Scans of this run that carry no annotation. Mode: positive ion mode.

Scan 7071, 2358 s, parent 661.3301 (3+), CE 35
341.3272 (14.0)
485.2720 (2.8)
612.8166 (2.6)
748.1215 (11.0)
807.6561 (3.4)
821.6894 (100.0)
870.0182 (9.5)
870.6796 (5.4)
1805.7699 (4.1)
1833.2531 (3.2)
1906.0593 (2.4)
1933.5145 (3.0)
1971.1476 (2.6)
1972.1207 (2.1)
1979.2628 (4.7)

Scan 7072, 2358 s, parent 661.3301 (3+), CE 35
244.1079 (2.2)
341.2685 (18.1)
485.4329 (5.4)
488.2188 (2.2)
580.5855 (3.9)
748.0963 (6.5)
821.7647 (100.0)
822.6079 (33.9)
870.3370 (13.7)
871.1172 (6.1)
1825.8722 (9.3)
1878.9305 (5.1)
1884.8527 (2.3)
1893.8636 (5.8)
1895.2235 (3.8)
1917.8899 (2.4)
1931.4905 (14.1)
1948.2875 (5.3)
1949.1462 (4.6)
1950.8357 (2.8)
1952.5128 (6.3)
1982.0292 (3.5)

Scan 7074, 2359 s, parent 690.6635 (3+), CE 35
583.0023 (13.9)
609.0461 (16.3)
618.7356 (8.1)
619.3420 (7.8)
624.9642 (6.2)
630.9803 (2.3)
648.6960 (3.2)
673.2701 (4.0)
679.0112 (100.0)
873.7756 (2.4)
895.7424 (3.2)
1908.6453 (10.2)
1942.3114 (3.5)
1951.8483 (5.0)
1975.2323 (2.8)
1983.7883 (5.0)
1989.1488 (3.0)

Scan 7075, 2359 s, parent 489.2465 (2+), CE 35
166.0885 (12.7)
237.0834 (16.6)
263.1667 (15.0)
365.2272 (6.0)
371.1523 (17.2)
389.2911 (3.7)
403.2300 (8.7)
406.7183 (99.6)
466.4417 (5.9)
471.6408 (6.6)
480.3146 (30.5)
575.2858 (3.9)
585.4233 (7.4)
613.4669 (19.8)
696.4622 (3.7)
714.5086 (34.1)
715.4977 (14.5)
741.4465 (81.8)
742.5682 (5.2)
751.4978 (14.4)
752.4601 (7.0)
812.4684 (100.0)

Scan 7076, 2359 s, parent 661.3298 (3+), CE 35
341.2470 (16.6)
342.3376 (2.2)
485.4140 (5.1)
488.2592 (2.6)
580.6008 (3.4)
613.0856 (2.8)
748.1755 (11.3)
749.0999 (3.3)
807.9501 (2.4)
821.7296 (100.0)
822.6261 (36.2)
870.2996 (20.3)
871.2231 (7.2)
918.7822 (2.7)
1847.5050 (2.8)
1906.3854 (2.1)
1915.1735 (2.2)
1926.7201 (4.1)
1944.4304 (5.2)

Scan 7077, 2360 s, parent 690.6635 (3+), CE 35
583.0894 (16.2)
609.0545 (18.7)
609.9636 (2.9)
618.7067 (3.6)
619.3938 (12.9)
624.3164 (2.4)
625.1170 (5.7)
631.0227 (2.3)
648.8704 (4.8)
672.9655 (3.2)
673.7288 (2.9)
679.0996 (100.0)
873.5998 (2.2)
874.2344 (3.6)
887.1299 (3.8)
895.7764 (3.9)
1892.1986 (6.2)
1941.9979 (3.4)
1969.0763 (5.8)
1972.3860 (7.6)
1973.2297 (3.5)

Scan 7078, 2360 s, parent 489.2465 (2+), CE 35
166.0617 (9.4)
237.1497 (14.0)
263.1916 (7.3)
365.1865 (6.9)
371.3160 (9.7)
398.3562 (2.0)
403.2868 (6.1)
406.8732 (100.0)
466.3046 (3.8)
480.3739 (31.1)
575.2905 (5.5)
613.3923 (16.1)
614.4946 (3.8)
714.4593 (19.4)
715.5165 (8.8)
716.4951 (2.9)
741.4561 (59.1)
742.5551 (16.5)
751.4367 (6.7)
752.4285 (3.3)
812.4549 (69.0)
813.5095 (20.3)

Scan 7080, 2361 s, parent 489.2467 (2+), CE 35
166.0790 (10.2)
237.1315 (13.8)
263.0922 (7.9)
365.1501 (4.8)
371.2566 (16.0)
389.3585 (2.9)
392.9874 (2.4)
403.2278 (7.1)
406.7263 (100.0)
466.3446 (4.9)
471.4993 (6.5)
480.2042 (24.1)
575.4605 (4.8)
585.4902 (3.1)
613.4758 (20.4)
714.5262 (24.1)
715.5618 (8.6)
741.4417 (73.2)
742.5508 (9.9)
751.4376 (5.7)
812.4487 (77.7)
813.4919 (5.5)

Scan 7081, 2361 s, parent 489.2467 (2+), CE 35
166.0207 (9.9)
237.1503 (14.8)
263.1470 (4.4)
365.2917 (7.4)
371.4191 (10.3)
398.1837 (3.5)
403.3142 (7.3)
406.9713 (100.0)
466.4650 (2.9)
471.3474 (4.7)
472.2285 (6.0)
480.4989 (41.7)
575.3199 (6.7)
613.3943 (16.3)
614.3725 (5.6)
714.4377 (8.1)
715.5353 (8.9)
741.4655 (61.9)
742.4897 (21.0)
751.4754 (3.8)
812.5024 (68.0)
813.4836 (25.3)

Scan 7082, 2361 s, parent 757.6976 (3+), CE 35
341.2803 (15.7)
622.0771 (16.6)
709.3243 (4.2)
892.5233 (10.8)
893.4078 (3.6)
934.1902 (3.7)
965.9514 (38.0)
966.7789 (100.0)
1014.9014 (30.0)
1015.6961 (3.6)
1029.5062 (5.5)
1900.4827 (4.3)
1943.9659 (3.5)
1950.0538 (3.6)
1956.7307 (20.5)
1962.3357 (17.6)
1964.5764 (6.1)
1978.0206 (90.4)
1987.7540 (4.0)
1991.8430 (4.6)
1994.2552 (5.9)
1997.2576 (3.1)

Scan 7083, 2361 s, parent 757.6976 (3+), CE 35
341.3210 (10.1)
622.0494 (12.8)
676.9654 (9.9)
892.7859 (11.9)
966.2979 (100.0)
1014.8663 (12.3)
1867.5472 (18.1)
1914.1613 (22.4)
1935.1575 (13.7)
1940.4264 (9.5)
1957.1332 (21.9)
1958.7394 (13.8)
1973.0848 (18.8)
1974.4158 (14.7)
1979.4940 (16.6)
1981.3142 (22.7)
1982.9440 (10.9)
1984.3824 (21.0)
1985.6365 (51.4)
1991.8064 (49.8)
1992.8336 (9.2)
1998.1500 (34.3)

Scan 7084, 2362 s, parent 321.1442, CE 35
115.9610 (100.0)
205.9548 (2.1)

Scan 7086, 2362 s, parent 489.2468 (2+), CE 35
166.0658 (9.2)
237.0630 (14.8)
263.2068 (13.5)
365.2456 (8.2)
371.1703 (11.6)
392.7748 (5.4)
403.4065 (10.9)
406.7329 (100.0)
466.2508 (5.3)
471.5396 (10.0)
480.2642 (34.9)
575.3645 (4.5)
585.4689 (3.9)
613.4019 (24.1)
714.4686 (33.0)
715.6594 (7.3)
716.3782 (3.7)
741.4926 (87.5)
742.4634 (6.4)
751.3553 (6.0)
812.4841 (95.4)
813.6287 (9.0)

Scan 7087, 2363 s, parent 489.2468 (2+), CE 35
166.0561 (12.6)
237.0776 (22.5)
263.2226 (3.6)
365.3025 (10.9)
371.1382 (13.3)
371.8051 (4.3)
398.3801 (4.7)
403.2895 (7.5)
406.7594 (100.0)
407.3927 (25.2)
471.6122 (3.3)
480.4507 (42.7)
575.4655 (5.3)
613.4222 (20.7)
614.4413 (6.6)
714.5172 (7.6)
715.5334 (8.2)
741.5211 (85.2)
742.5619 (25.5)
751.4261 (4.6)
812.4844 (82.1)
813.4802 (31.4)

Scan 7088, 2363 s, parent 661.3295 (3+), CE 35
341.2130 (18.7)
485.4462 (4.2)
580.8262 (2.9)
682.6627 (2.5)
748.2576 (9.0)
821.7201 (100.0)
822.5356 (27.2)
870.3550 (17.5)
871.1656 (4.5)
918.6258 (2.5)
1910.7294 (17.9)
1936.0245 (2.5)
1944.5970 (23.8)
1949.5675 (2.6)
1953.0164 (7.4)
1955.7772 (3.7)
1961.6661 (18.7)
1964.6798 (4.5)
1971.1066 (16.8)
1974.2548 (3.7)
1976.7882 (2.7)
1983.9156 (8.4)

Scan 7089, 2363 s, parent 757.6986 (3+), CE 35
341.1536 (7.6)
622.0165 (12.0)
892.7583 (14.5)
966.2919 (100.0)
967.1437 (16.3)
1015.0563 (16.0)
1814.5305 (17.1)
1851.5305 (23.3)
1891.1185 (7.4)
1949.0848 (9.2)
1950.1926 (54.8)
1960.5367 (29.4)
1964.7762 (28.6)
1967.5198 (51.1)
1978.2092 (19.4)
1978.9298 (13.1)
1984.9218 (23.3)
1987.9728 (28.1)
1992.4948 (27.5)
1995.3253 (9.2)
1998.8566 (16.6)
1999.7909 (46.4)

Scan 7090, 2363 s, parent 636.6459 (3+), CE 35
263.2562 (4.3)
569.8127 (5.0)
575.7935 (3.0)
582.9802 (6.2)
609.0738 (25.0)
615.4924 (2.5)
618.9432 (33.5)
619.6437 (2.4)
624.4830 (3.7)
625.1132 (100.0)
742.1452 (2.6)
781.5827 (5.5)
792.6284 (2.7)
796.8153 (11.7)
797.6949 (2.6)
805.7595 (7.5)
814.4441 (3.7)
815.3240 (2.5)
823.5809 (3.1)
1832.3517 (3.6)
1891.1781 (2.8)
1902.9823 (14.6)

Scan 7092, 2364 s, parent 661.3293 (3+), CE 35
244.2255 (2.1)
341.2463 (15.5)
342.3041 (2.8)
485.4607 (3.3)
488.3919 (2.5)
580.5842 (3.5)
682.5497 (2.1)
748.1450 (11.7)
821.7648 (100.0)
822.5569 (16.3)
870.2563 (14.3)
871.1350 (3.5)
1869.1708 (2.8)
1882.1604 (3.0)
1943.6219 (3.7)
1951.5265 (2.7)
1952.7908 (2.2)
1962.5082 (8.5)
1968.0074 (3.6)
1969.8605 (2.4)
1971.4398 (2.6)

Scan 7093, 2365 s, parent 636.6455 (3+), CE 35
263.0917 (3.6)
582.9791 (11.6)
594.6210 (2.9)
608.9697 (32.3)
619.0221 (53.3)
625.0142 (100.0)
626.2199 (4.0)
627.1843 (3.0)
742.7111 (2.9)
781.6791 (9.4)
796.7761 (19.2)
797.5756 (3.4)
805.7497 (9.4)
814.6646 (9.4)
823.5812 (2.4)

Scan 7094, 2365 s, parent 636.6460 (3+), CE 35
263.1578 (2.7)
563.7986 (2.1)
582.8487 (11.0)
608.8669 (26.6)
618.9393 (35.1)
619.9282 (2.5)
624.9073 (100.0)
626.1990 (4.3)
627.1689 (2.1)
742.3400 (2.2)
781.4139 (7.3)
782.0263 (3.3)
787.5960 (2.0)
796.5436 (9.1)
797.2017 (6.2)
805.5879 (14.3)
814.7018 (5.9)
823.7994 (4.3)
1850.9240 (6.0)
1889.7327 (3.2)

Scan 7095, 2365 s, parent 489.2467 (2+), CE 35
165.9817 (9.4)
237.1287 (15.2)
365.2242 (8.0)
371.3701 (10.6)
403.3122 (8.1)
404.3087 (3.8)
407.0320 (100.0)
407.8656 (9.8)
466.6295 (5.3)
480.5739 (36.6)
481.3105 (7.7)
575.4329 (5.6)
576.4364 (3.8)
613.4067 (12.1)
614.4351 (11.2)
715.4828 (8.0)
741.4739 (54.4)
742.4907 (36.6)
743.5675 (12.5)
812.5143 (50.7)
813.4792 (50.0)
814.4478 (12.4)

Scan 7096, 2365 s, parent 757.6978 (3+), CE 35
341.1713 (11.3)
488.3436 (2.1)
622.0897 (12.2)
730.9910 (2.1)
892.5211 (6.5)
893.2695 (7.6)
966.2617 (100.0)
967.1010 (15.9)
1014.8552 (11.5)
1015.7164 (3.0)
1029.5741 (3.2)
1915.5175 (10.6)
1950.4589 (2.7)
1960.0955 (3.3)
1972.7260 (3.8)
1974.9108 (3.6)
1980.3099 (4.6)
1982.2823 (2.1)
1984.5187 (3.7)
1989.6722 (9.4)
1997.9495 (4.3)
1998.8951 (6.8)

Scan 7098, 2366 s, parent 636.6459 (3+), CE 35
263.2199 (4.2)
582.8727 (6.9)
609.0725 (24.7)
612.8411 (2.2)
619.0189 (36.6)
624.9974 (100.0)
742.5582 (2.4)
781.6951 (10.6)
796.7076 (11.9)
805.6605 (6.3)
814.7103 (7.8)
823.5491 (2.0)
1896.5714 (2.6)

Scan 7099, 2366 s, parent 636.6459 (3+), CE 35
263.2122 (3.1)
582.8414 (13.2)
608.8987 (33.8)
618.8444 (57.9)
619.9044 (2.6)
624.8831 (100.0)
625.9778 (4.2)
627.0669 (3.6)
741.2885 (2.1)
742.5131 (3.9)
781.7053 (9.6)
796.6378 (16.8)
805.7424 (12.8)
814.7385 (8.1)
1889.6232 (3.5)

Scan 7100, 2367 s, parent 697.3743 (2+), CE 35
478.1945 (3.3)
526.9393 (2.7)
591.0018 (3.7)
639.6008 (4.6)
640.2516 (15.6)
648.6590 (100.0)
757.6385 (3.6)
954.8375 (3.1)
1052.6097 (2.3)

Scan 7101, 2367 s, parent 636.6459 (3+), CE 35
263.1074 (2.6)
583.0113 (13.1)
594.6126 (2.1)
609.0681 (27.1)
619.1248 (35.0)
625.0618 (100.0)
626.3604 (2.8)
742.6399 (2.0)
781.6396 (5.5)
796.8265 (12.5)
805.7227 (6.8)
806.6210 (2.1)
814.7674 (5.0)
824.0471 (2.2)

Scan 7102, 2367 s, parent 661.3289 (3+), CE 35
341.2626 (11.6)
342.2109 (3.1)
485.6351 (4.9)
580.6974 (6.8)
747.8986 (4.1)
748.5356 (3.7)
813.4091 (4.2)
821.7590 (100.0)
822.5286 (20.2)
869.9783 (6.5)
870.6889 (14.3)
918.6562 (2.5)
1887.6012 (3.2)
1907.5227 (2.6)
1921.2128 (3.3)
1928.5182 (2.8)
1931.2152 (5.1)
1949.1370 (2.6)
1958.6595 (8.0)
1961.7620 (27.2)
1965.7581 (6.5)
1980.8558 (8.7)

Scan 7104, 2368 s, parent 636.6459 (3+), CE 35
263.2039 (3.2)
582.7498 (12.2)
608.9928 (30.2)
612.9012 (3.6)
618.3009 (2.2)
618.9041 (40.6)
619.9112 (2.5)
624.9111 (100.0)
626.8005 (4.6)
627.5130 (2.5)
741.2549 (2.1)
742.5627 (2.1)
781.7143 (8.8)
796.5262 (13.8)
797.1457 (5.7)
805.4762 (5.7)
806.0859 (4.7)
814.4009 (3.9)
815.0030 (6.3)
1882.0608 (8.2)

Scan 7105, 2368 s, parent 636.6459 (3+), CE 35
263.0901 (2.6)
582.8124 (8.3)
583.5438 (4.2)
608.9295 (20.3)
609.5774 (5.5)
618.8919 (31.4)
619.5059 (8.7)
620.1580 (2.5)
625.0499 (100.0)
782.3178 (4.6)
796.7293 (11.0)
797.6957 (3.0)
805.7802 (6.2)
806.5773 (3.0)
814.6440 (8.4)
823.7076 (4.1)
1904.6930 (2.6)

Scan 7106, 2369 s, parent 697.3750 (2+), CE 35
534.4304 (2.6)
591.0060 (2.6)
640.0768 (18.9)
648.6834 (100.0)
649.8389 (2.5)
757.6459 (3.6)
1007.7065 (2.1)

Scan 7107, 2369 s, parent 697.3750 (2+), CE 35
526.9523 (2.8)
534.4050 (6.7)
535.1673 (2.5)
591.1246 (8.9)
611.5801 (3.3)
628.6342 (2.4)
639.7674 (16.1)
640.4223 (18.5)
647.1768 (2.1)
648.4907 (100.0)
649.0948 (97.0)
650.4419 (3.2)
671.5751 (2.0)
679.9835 (4.3)
680.7766 (2.8)
688.8461 (7.1)
757.5981 (2.0)
824.5613 (2.7)
885.6396 (2.2)
954.8159 (3.5)
1121.5918 (2.1)
1220.6482 (2.3)

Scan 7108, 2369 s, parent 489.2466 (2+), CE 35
166.0887 (9.1)
237.1121 (14.6)
365.1653 (8.5)
366.2119 (5.7)
371.1803 (6.4)
371.9836 (4.8)
403.3516 (6.5)
407.0580 (100.0)
407.8929 (9.5)
466.6960 (5.4)
471.7808 (3.7)
480.3269 (17.1)
481.0238 (21.6)
575.4816 (4.6)
613.5142 (16.1)
614.4479 (8.9)
741.5124 (46.4)
742.4819 (40.7)
743.5157 (10.8)
812.4507 (49.4)
813.5093 (46.3)
814.5488 (15.2)

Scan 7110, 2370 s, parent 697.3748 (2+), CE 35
591.1581 (7.9)
639.5350 (4.1)
640.3065 (10.3)
648.6761 (100.0)

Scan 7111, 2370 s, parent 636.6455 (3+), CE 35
263.1913 (2.9)
583.0300 (8.9)
583.9109 (3.0)
609.1202 (24.5)
618.6805 (13.0)
619.3087 (31.4)
624.4514 (4.1)
625.1435 (100.0)
781.7175 (3.9)
796.7162 (11.1)
797.5880 (2.6)
805.7230 (8.7)
814.7335 (5.6)
823.9532 (2.2)
1891.7815 (2.3)

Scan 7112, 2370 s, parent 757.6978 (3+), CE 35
341.3039 (8.7)
488.4515 (3.0)
622.0624 (9.5)
630.0988 (2.8)
676.9854 (2.6)
892.7701 (11.6)
957.6193 (3.1)
966.2592 (100.0)
1014.6022 (12.9)
1015.2458 (7.3)
1029.6692 (2.6)
1858.1415 (2.8)
1862.0948 (2.9)
1868.9926 (4.1)
1898.7789 (2.2)
1928.1926 (6.2)
1967.9071 (5.7)
1971.8866 (5.0)
1987.1671 (4.8)
1988.3976 (11.5)
1990.9899 (7.7)
1999.2029 (3.5)

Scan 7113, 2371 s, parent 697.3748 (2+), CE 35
478.0109 (2.6)
534.6511 (3.3)
591.3411 (5.2)
639.9525 (10.4)
640.6481 (5.0)
648.7280 (100.0)
649.5709 (10.4)
655.5128 (2.4)
688.7734 (3.4)
873.5060 (3.4)

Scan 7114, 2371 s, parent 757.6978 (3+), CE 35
244.1803 (2.1)
341.2570 (11.7)
488.3265 (2.8)
621.9621 (9.1)
622.6273 (5.2)
676.9327 (2.1)
709.3439 (2.6)
742.8704 (2.1)
892.4825 (6.2)
893.2014 (11.9)
966.2966 (100.0)
967.2258 (39.2)
1014.4984 (7.6)
1015.1580 (16.9)
1029.6040 (2.6)
1941.9266 (16.2)
1946.0157 (3.9)
1986.1053 (5.8)
1990.0956 (7.9)
1994.1412 (6.5)

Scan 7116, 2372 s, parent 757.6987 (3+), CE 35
341.2536 (11.9)
622.1442 (9.4)
819.3625 (3.8)
892.6967 (7.8)
893.7754 (5.4)
966.3167 (100.0)
967.2115 (38.4)
1014.8655 (14.6)
1029.6233 (3.6)
1889.5951 (7.5)
1899.6090 (3.5)
1939.4724 (4.6)
1949.7561 (6.3)
1951.3977 (4.4)
1957.5676 (9.1)
1964.8876 (23.6)
1967.3685 (3.5)
1971.3134 (6.0)
1977.2416 (6.5)
1987.9950 (6.8)
1989.8411 (26.9)
1991.1837 (7.8)

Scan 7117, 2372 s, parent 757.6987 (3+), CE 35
341.3381 (9.0)
621.8900 (5.7)
892.4390 (6.3)
893.0654 (4.2)
966.2193 (100.0)
1014.5632 (6.0)
1015.1724 (7.1)
1029.6772 (2.9)
1864.7821 (5.2)
1878.5920 (3.2)
1914.0427 (16.3)
1915.5377 (2.5)
1921.1820 (2.6)
1923.0569 (19.4)
1924.2771 (4.0)
1929.3370 (8.6)
1942.0104 (38.4)
1948.3723 (14.2)
1955.2440 (3.0)
1978.8651 (5.4)
1993.2858 (5.0)
1996.8367 (11.1)

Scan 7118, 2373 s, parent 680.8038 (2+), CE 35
493.1332 (18.9)
508.2357 (8.4)
569.3063 (10.2)
600.7770 (4.6)
605.7475 (11.7)
606.3798 (56.8)
614.8654 (12.5)
626.4081 (35.6)
637.3130 (8.2)
658.0078 (8.1)
666.4975 (5.0)
669.2938 (5.4)
700.5042 (4.8)
735.2044 (41.7)
755.3761 (100.0)
772.6334 (10.6)
776.4443 (4.9)
792.4965 (9.5)
813.2087 (6.5)
868.5162 (30.1)
1115.4780 (17.7)
1228.5597 (39.4)

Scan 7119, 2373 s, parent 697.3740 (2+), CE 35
534.5215 (3.1)
591.3286 (2.4)
611.6176 (2.7)
640.2149 (16.1)
648.7335 (100.0)
649.6437 (9.6)
655.4293 (4.0)
873.4451 (4.3)

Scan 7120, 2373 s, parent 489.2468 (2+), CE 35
166.0507 (14.1)
237.0813 (26.0)
238.1506 (5.7)
365.2348 (10.5)
371.5406 (17.2)
403.3705 (9.9)
406.7445 (68.8)
407.4152 (100.0)
471.9903 (7.2)
480.5589 (60.7)
481.3638 (11.5)
575.4448 (7.3)
576.3859 (8.5)
613.4330 (21.8)
614.4645 (13.4)
715.5913 (6.7)
741.4801 (79.4)
742.4862 (66.5)
743.4380 (12.7)
812.5146 (86.7)
813.5136 (81.8)
814.5093 (16.4)

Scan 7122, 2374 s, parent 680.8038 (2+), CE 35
493.1169 (17.7)
508.2997 (12.5)
593.0567 (9.7)
606.2666 (72.9)
614.8018 (12.9)
625.8007 (8.4)
626.4830 (52.3)
630.7671 (9.3)
636.2599 (8.1)
638.0752 (9.0)
652.3213 (8.3)
659.5102 (19.7)
704.7955 (12.2)
735.3672 (42.0)
745.1313 (13.4)
755.3788 (100.0)
826.2689 (13.2)
868.5120 (31.8)
890.0986 (13.0)
902.3369 (11.5)
1115.0337 (13.6)
1228.5568 (39.6)

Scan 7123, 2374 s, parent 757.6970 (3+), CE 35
341.2336 (12.5)
342.3210 (2.1)
488.3525 (2.1)
622.0609 (7.6)
630.3126 (2.3)
709.0614 (2.1)
892.8177 (13.5)
893.6534 (2.3)
952.4539 (2.1)
966.3149 (100.0)
967.1856 (39.1)
1014.8719 (14.0)
1015.7123 (6.3)
1029.5773 (4.0)
1908.0149 (6.0)
1933.1155 (4.0)
1960.2585 (3.3)
1972.1135 (6.0)
1981.1927 (3.2)

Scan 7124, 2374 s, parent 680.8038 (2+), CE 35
493.0359 (22.1)
508.3193 (16.6)
569.4787 (11.8)
584.0437 (7.7)
606.3430 (82.3)
607.2952 (12.9)
614.8268 (32.5)
626.4284 (46.3)
627.3560 (11.2)
630.0044 (8.9)
735.2418 (49.6)
736.3399 (10.0)
739.4462 (8.8)
755.3314 (100.0)
756.4505 (28.7)
858.4087 (9.1)
868.4734 (33.9)
869.5071 (10.6)
1115.4165 (8.4)
1116.4403 (11.5)
1228.4198 (20.6)
1229.5486 (23.7)

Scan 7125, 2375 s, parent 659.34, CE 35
245.1613 (15.5)
387.3613 (6.4)
415.2136 (18.9)
489.2379 (100.0)
641.5318 (3.4)
645.5403 (2.1)
649.9620 (2.2)

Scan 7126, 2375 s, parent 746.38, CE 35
298.1203 (17.9)
315.2767 (45.5)
414.1941 (73.1)
432.2669 (18.5)
483.3573 (18.3)
499.3583 (26.4)
514.1891 (15.7)
515.3521 (15.5)
527.3124 (84.1)
531.4590 (15.0)
532.3525 (15.9)
596.3481 (49.1)
597.4870 (11.2)
614.4685 (100.0)
672.7448 (13.4)
673.8338 (10.4)
710.4257 (11.0)
711.4960 (22.9)
727.8910 (42.4)
728.8565 (45.6)
729.5002 (46.7)
733.8004 (16.6)

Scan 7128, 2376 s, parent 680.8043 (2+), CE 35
493.1736 (26.2)
508.3630 (16.4)
552.3572 (16.5)
569.1972 (7.5)
582.5333 (5.1)
606.2061 (73.4)
614.8530 (13.0)
626.3552 (44.3)
637.3661 (10.2)
649.8109 (6.9)
663.3735 (8.2)
700.7545 (17.3)
705.1990 (11.9)
735.3504 (60.4)
739.1214 (5.1)
755.3144 (100.0)
772.6268 (11.0)
777.0222 (12.4)
792.3417 (6.1)
868.3796 (37.0)
1115.4841 (14.7)
1228.4838 (38.7)

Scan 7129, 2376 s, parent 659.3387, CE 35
245.1308 (19.6)
387.2855 (4.5)
415.2017 (15.2)
489.3143 (100.0)
641.2839 (2.2)

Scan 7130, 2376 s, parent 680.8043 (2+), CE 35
465.2521 (6.0)
493.1577 (17.1)
508.3940 (14.0)
552.3452 (9.5)
606.2944 (88.0)
607.3066 (8.3)
614.7957 (20.5)
615.5302 (6.7)
626.4205 (39.5)
627.4254 (12.0)
637.3578 (11.8)
735.2682 (33.8)
736.1048 (8.8)
755.3643 (100.0)
756.4833 (19.1)
772.5078 (9.0)
805.6578 (7.4)
868.3867 (33.3)
869.5880 (7.1)
1115.3234 (14.9)
1228.4847 (30.8)
1229.5184 (12.1)

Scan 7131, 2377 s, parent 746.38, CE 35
315.1914 (35.9)
414.1714 (73.9)
432.2415 (52.8)
466.0120 (7.0)
483.3132 (22.7)
499.4027 (20.2)
501.2560 (16.9)
509.2660 (8.8)
515.2831 (9.9)
527.2662 (95.8)
531.2423 (20.5)
532.2980 (34.8)
579.1965 (34.2)
596.3022 (45.5)
597.5759 (17.1)
614.4870 (100.0)
673.8783 (20.4)
710.4698 (7.9)
711.4385 (26.8)
712.3780 (11.3)
728.3245 (70.1)
729.4384 (75.4)

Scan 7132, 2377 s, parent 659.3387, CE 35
217.0944 (2.6)
245.1118 (26.2)
246.1145 (7.6)
387.2761 (6.8)
415.2118 (20.7)
416.2552 (7.5)
489.2521 (100.0)
490.2466 (67.0)
512.4693 (3.2)
560.3212 (2.1)
638.2508 (2.1)

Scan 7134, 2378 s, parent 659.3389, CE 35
245.0480 (26.2)
387.1576 (4.8)
415.2387 (18.9)
489.3162 (100.0)
512.2839 (2.8)
568.9984 (2.3)
639.3749 (2.0)
641.4267 (4.6)
650.0255 (2.8)

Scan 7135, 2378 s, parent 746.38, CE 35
298.2083 (18.0)
315.1130 (37.2)
414.1495 (99.8)
432.2984 (47.4)
483.0934 (19.5)
499.3273 (30.3)
501.2866 (16.9)
527.3810 (100.0)
532.4242 (19.7)
586.3492 (15.3)
596.2833 (57.0)
597.5672 (12.4)
614.3632 (86.0)
629.9678 (18.3)
665.1590 (18.4)
673.6719 (20.3)
697.8114 (12.4)
700.7327 (20.1)
710.0212 (21.0)
727.9258 (38.9)
728.7177 (70.0)
729.3948 (46.9)

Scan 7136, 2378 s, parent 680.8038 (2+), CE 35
465.2897 (5.4)
493.1968 (28.1)
508.2314 (13.7)
552.3416 (12.6)
588.3626 (6.3)
606.2117 (91.7)
607.3456 (14.0)
614.8401 (13.8)
626.4058 (51.8)
627.5636 (6.6)
637.3688 (8.1)
735.2581 (48.6)
736.2848 (8.2)
755.3601 (100.0)
756.3742 (29.1)
772.3948 (7.4)
792.2641 (6.8)
868.4673 (35.2)
869.6267 (9.7)
1115.4163 (15.0)
1228.5009 (45.3)
1229.6842 (14.4)

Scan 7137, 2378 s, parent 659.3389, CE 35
217.1761 (2.5)
245.1733 (20.6)
246.1929 (4.4)
387.3282 (6.6)
388.2921 (4.3)
415.1736 (17.3)
416.1765 (12.3)
489.2778 (100.0)
490.2578 (68.9)
546.4904 (2.4)

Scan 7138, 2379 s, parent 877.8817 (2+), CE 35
622.2138 (26.0)
694.3635 (39.2)
712.3950 (24.1)
801.7163 (10.6)
806.6452 (10.1)
820.0072 (10.5)
832.4731 (24.7)
838.1227 (23.1)
839.6293 (19.6)
846.0835 (10.6)
859.7347 (70.8)
860.6393 (21.7)
865.5149 (25.8)
905.5342 (35.2)
970.9517 (21.1)
972.7805 (19.9)
1039.3887 (16.6)
1043.5171 (100.0)
1103.8523 (18.8)
1115.6599 (19.3)
1133.5299 (16.5)
1175.6965 (11.9)

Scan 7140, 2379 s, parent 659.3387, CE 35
245.1378 (24.3)
246.0920 (5.1)
387.1870 (3.7)
388.1041 (3.0)
415.1559 (21.0)
416.3174 (12.3)
489.2617 (100.0)
490.2715 (73.9)
513.3851 (2.7)
648.7369 (2.0)

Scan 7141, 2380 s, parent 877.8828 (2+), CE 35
403.2835 (11.2)
417.9916 (17.6)
550.4152 (23.8)
622.3670 (37.3)
694.2678 (22.6)
712.2858 (10.6)
788.9957 (22.6)
800.3975 (13.5)
801.5153 (34.7)
827.4413 (12.9)
856.5449 (43.9)
859.8951 (100.0)
860.5429 (34.8)
905.4239 (24.1)
933.8393 (24.9)
960.5183 (35.5)
1036.1042 (15.5)
1043.4553 (74.3)
1097.1389 (20.5)
1145.3093 (40.2)
1172.4060 (27.6)
1184.7137 (15.2)

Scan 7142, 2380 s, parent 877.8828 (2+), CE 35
564.9478 (5.9)
581.2587 (7.2)
622.2167 (10.3)
658.1230 (6.1)
694.3500 (63.2)
712.3004 (20.8)
769.8725 (6.9)
791.5434 (5.8)
795.4604 (9.6)
832.4603 (23.4)
845.0162 (5.6)
850.9478 (15.7)
860.0988 (66.7)
864.6613 (6.6)
905.3132 (19.2)
923.4630 (7.0)
995.3833 (7.6)
1043.4705 (100.0)
1044.5859 (9.9)
1115.4209 (20.7)
1123.9941 (4.7)
1133.5177 (7.5)

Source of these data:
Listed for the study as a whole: food metagenome, blank sample
Mass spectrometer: LTQ-FT (Thermo Fisher Scientific)
Sample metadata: organism: food metagenome; food: Lactic acid bacteria beverages
Project: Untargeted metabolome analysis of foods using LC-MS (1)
